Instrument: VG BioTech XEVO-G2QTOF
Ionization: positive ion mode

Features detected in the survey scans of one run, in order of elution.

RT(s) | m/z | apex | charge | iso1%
604 | 223.997 | 1.5e2 | - | -
605 | 188.959 | 3.5e2 | - | -
605 | 283.266 | 2.8e2 | - | -
605 | 284.911 | 2.4e2 | - | -
605 | 195.994 | 1.6e2 | - | -
605 | 171.151 | 1.5e2 | - | -
605 | 381.077 | 1.4e2 | - | -
605 | 94.046 | 1.5e2 | - | -
606 | 205.088 | 2.4e2 | - | -
606 | 163.036 | 2.3e2 | - | -
606 | 165.987 | 2.0e2 | - | -
606 | 116.068 | 1.3e2 | - | -
607 | 147.931 | 2.4e2 | - | -
608 | 90.506 | 8.0e2 | - | -
608 | 186.954 | 4.7e2 | - | -
608 | 149.955 | 4.0e2 | - | -
608 | 121.064 | 2.9e2 | - | -
608 | 142.991 | 2.4e2 | - | -
608 | 169.977 | 2.3e2 | - | -
608 | 99.513 | 1.8e2 | - | -
608 | 143.955 | 1.8e2 | - | -
608 | 132.530 | 1.6e2 | - | -
609 | 536.828 | 3.3e2 | - | -
609 | 91.503 | 3.1e2 | - | -
609 | 496.794 | 2.7e2 | - | -
609 | 128.951 | 1.9e2 | - | -
609 | 466.817 | 1.4e2 | - | -
609 | 186.980 | 7.0e2 | 1 | 15
609 | 181.988 | 5.4e2 | - | -
609 | 467.797 | 3.6e2 | - | -
609 | 301.887 | 2.5e2 | - | -
609 | 447.798 | 1.9e2 | - | -
609 | 153.138 | 1.8e2 | - | -
609 | 153.984 | 1.4e2 | - | -
610 | 228.935 | 5.5e2 | - | -
610 | 140.994 | 5.0e2 | - | -
610 | 113.016 | 4.9e2 | - | -
610 | 266.883 | 4.5e2 | - | -
610 | 141.982 | 4.5e2 | - | -
610 | 110.019 | 4.4e2 | - | -
610 | 147.969 | 4.0e2 | - | -
610 | 486.824 | 3.1e2 | - | -
610 | 529.807 | 2.2e2 | - | -
610 | 199.991 | 2.2e2 | - | -
610 | 531.849 | 2.2e2 | - | -
610 | 246.368 | 1.9e2 | - | -
610 | 304.885 | 1.8e2 | - | -
610 | 130.966 | 1.8e2 | - | -
610 | 302.885 | 1.7e2 | - | -
610 | 114.016 | 1.6e2 | - | -
611 | 488.824 | 7.0e2 | - | -
611 | 449.793 | 6.3e2 | 1 | 36
611 | 527.813 | 3.5e2 | - | -
611 | 131.535 | 3.0e2 | - | -
611 | 486.815 | 1.9e2 | - | -
611 | 85.077 | 1.5e2 | - | -
611 | 156.991 | 3.0e2 | - | -
611 | 89.009 | 2.1e2 | - | -
611 | 115.963 | 1.7e2 | - | -
611 | 304.836 | 1.3e2 | - | -
612 | 508.825 | 1.9e2 | - | -
612 | 155.153 | 1.4e2 | - | -
612 | 262.858 | 1.3e2 | - | -
612 | 454.784 | 3.6e2 | - | -
612 | 154.991 | 3.0e2 | - | -
612 | 143.959 | 2.7e2 | - | -
612 | 147.930 | 2.2e2 | - | -
612 | 188.980 | 1.4e2 | - | -
613 | 531.800 | 7.9e2 | - | -
613 | 493.798 | 2.0e2 | - | -
613 | 102.033 | 1.5e2 | - | -
614 | 186.985 | 5.5e2 | - | -
614 | 265.883 | 1.7e2 | - | -
614 | 132.533 | 1.6e2 | - | -
615 | 109.521 | 7.6e2 | - | -
615 | 223.986 | 3.2e2 | - | -
615 | 94.045 | 1.7e2 | - | -
615 | 486.832 | 1.6e2 | - | -
615 | 527.797 | 1.5e2 | - | -
615 | 91.006 | 1.3e2 | - | -
616 | 91.504 | 5.0e2 | - | -
616 | 149.930 | 2.5e2 | - | -
616 | 570.706 | 1.6e2 | - | -
616 | 85.074 | 1.4e2 | - | -
617 | 112.518 | 5.4e2 | - | -
617 | 89.007 | 2.5e2 | - | -
617 | 284.908 | 2.2e2 | - | -
617 | 171.150 | 2.0e2 | - | -
617 | 102.128 | 2.0e2 | - | -
617 | 532.807 | 1.4e2 | - | -
617 | 111.521 | 8.2e2 | - | -
617 | 529.800 | 2.0e2 | - | -
617 | 144.987 | 1.5e2 | - | -
618 | 131.533 | 4.1e2 | - | -
618 | 496.817 | 3.6e2 | - | -
618 | 568.825 | 2.1e2 | - | -
618 | 135.079 | 2.0e2 | - | -
618 | 491.816 | 5.3e2 | - | -
618 | 94.046 | 1.8e2 | - | -
619 | 493.812 | 2.4e2 | - | -
619 | 188.957 | 3.3e2 | - | -
619 | 279.228 | 1.4e2 | - | -
620 | 188.961 | 2.6e2 | - | -
620 | 467.809 | 3.3e2 | - | -
620 | 151.033 | 1.4e2 | - | -
621 | 163.041 | 3.2e2 | - | -
621 | 251.137 | 1.7e2 | - | -
622 | 195.993 | 2.4e2 | - | -
622 | 279.232 | 2.7e2 | - | -
622 | 176.090 | 1.9e2 | - | -
622 | 149.934 | 1.5e2 | - | -
622 | 284.272 | 1.8e2 | - | -
622 | 106.087 | 1.7e2 | - | -
622 | 173.131 | 1.5e2 | - | -
622 | 297.241 | 1.4e2 | - | -
622 | 286.904 | 1.3e2 | - | -
624 | 186.978 | 3.5e2 | - | -
624 | 121.063 | 2.2e2 | - | -
624 | 449.113 | 2.0e2 | - | -
624 | 279.237 | 1.3e2 | - | -
624 | 102.127 | 1.3e2 | - | -
625 | 623.248 | 3.2e2 | 1 | 53
625 | 284.267 | 1.4e2 | - | -
625 | 138.054 | 1.7e2 | - | -
625 | 116.071 | 1.7e2 | - | -
625 | 182.961 | 2.4e2 | - | -
625 | 169.085 | 2.4e2 | - | -
625 | 188.980 | 1.3e2 | - | -
625 | 354.088 | 1.3e2 | - | -
625 | 223.986 | 3.5e2 | - | -
625 | 131.533 | 2.7e2 | - | -
625 | 188.959 | 2.4e2 | - | -
625 | 148.060 | 1.8e2 | - | -
625 | 297.249 | 1.3e2 | - | -
626 | 163.038 | 3.4e2 | - | -
626 | 178.991 | 2.6e2 | - | -
626 | 156.988 | 1.8e2 | - | -
626 | 623.240 | 1.8e2 | - | -
626 | 138.058 | 1.6e2 | - | -
626 | 228.233 | 1.3e2 | - | -
626 | 353.086 | 2.0e2 | - | -
626 | 142.989 | 1.8e2 | - | -
626 | 132.531 | 1.5e2 | - | -
626 | 284.911 | 2.4e2 | - | -
626 | 353.274 | 1.5e2 | - | -
627 | 182.966 | 1.9e2 | - | -
627 | 130.046 | 1.8e2 | - | -
627 | 173.135 | 1.4e2 | - | -
627 | 85.079 | 1.6e2 | - | -
627 | 188.957 | 2.9e2 | - | -
627 | 101.070 | 2.4e2 | - | -
627 | 91.507 | 2.1e2 | - | -
627 | 190.954 | 1.7e2 | - | -
628 | 355.098 | 1.4e2 | - | -
628 | 90.504 | 4.4e2 | - | -
628 | 138.054 | 1.9e2 | - | -
628 | 148.063 | 2.2e2 | - | -
628 | 449.105 | 1.9e2 | - | -
628 | 147.929 | 2.4e2 | - | -
628 | 640.293 | 1.7e2 | - | -
628 | 253.216 | 1.3e2 | - | -
629 | 195.992 | 1.7e2 | - | -
629 | 267.269 | 2.0e2 | - | -
629 | 284.267 | 1.7e2 | - | -
629 | 158.963 | 1.3e2 | - | -
629 | 639.276 | 4.3e2 | - | -
629 | 255.235 | 1.7e2 | - | -
629 | 187.983 | 1.3e2 | - | -
629 | 173.132 | 4.7e2 | 1 | 22
629 | 130.049 | 3.2e2 | - | -
629 | 639.285 | 2.6e2 | - | -
630 | 90.506 | 6.4e2 | - | -
630 | 182.964 | 2.7e2 | - | -
630 | 116.070 | 1.9e2 | - | -
630 | 147.931 | 2.2e2 | - | -
630 | 101.071 | 2.0e2 | - | -
630 | 283.261 | 5.7e2 | - | -
630 | 140.991 | 2.0e2 | - | -
630 | 190.958 | 1.9e2 | - | -
631 | 449.113 | 2.7e2 | - | -
631 | 110.019 | 1.5e2 | - | -
631 | 140.999 | 1.4e2 | - | -
631 | 301.218 | 4.8e2 | - | -
631 | 255.209 | 3.5e2 | - | -
631 | 195.994 | 1.4e2 | - | -
631 | 91.503 | 2.9e2 | - | -
631 | 156.987 | 2.1e2 | - | -
631 | 130.051 | 1.9e2 | - | -
631 | 190.951 | 1.4e2 | - | -
632 | 113.017 | 4.4e2 | - | -
632 | 188.958 | 2.3e2 | - | -
632 | 147.935 | 1.5e2 | - | -
632 | 163.039 | 3.4e2 | - | -
632 | 141.983 | 2.9e2 | - | -
633 | 112.518 | 3.9e2 | - | -
633 | 140.995 | 2.4e2 | - | -
633 | 281.248 | 1.5e2 | - | -
633 | 532.322 | 1.3e2 | - | -
633 | 101.072 | 2.2e2 | - | -
633 | 156.990 | 1.9e2 | - | -
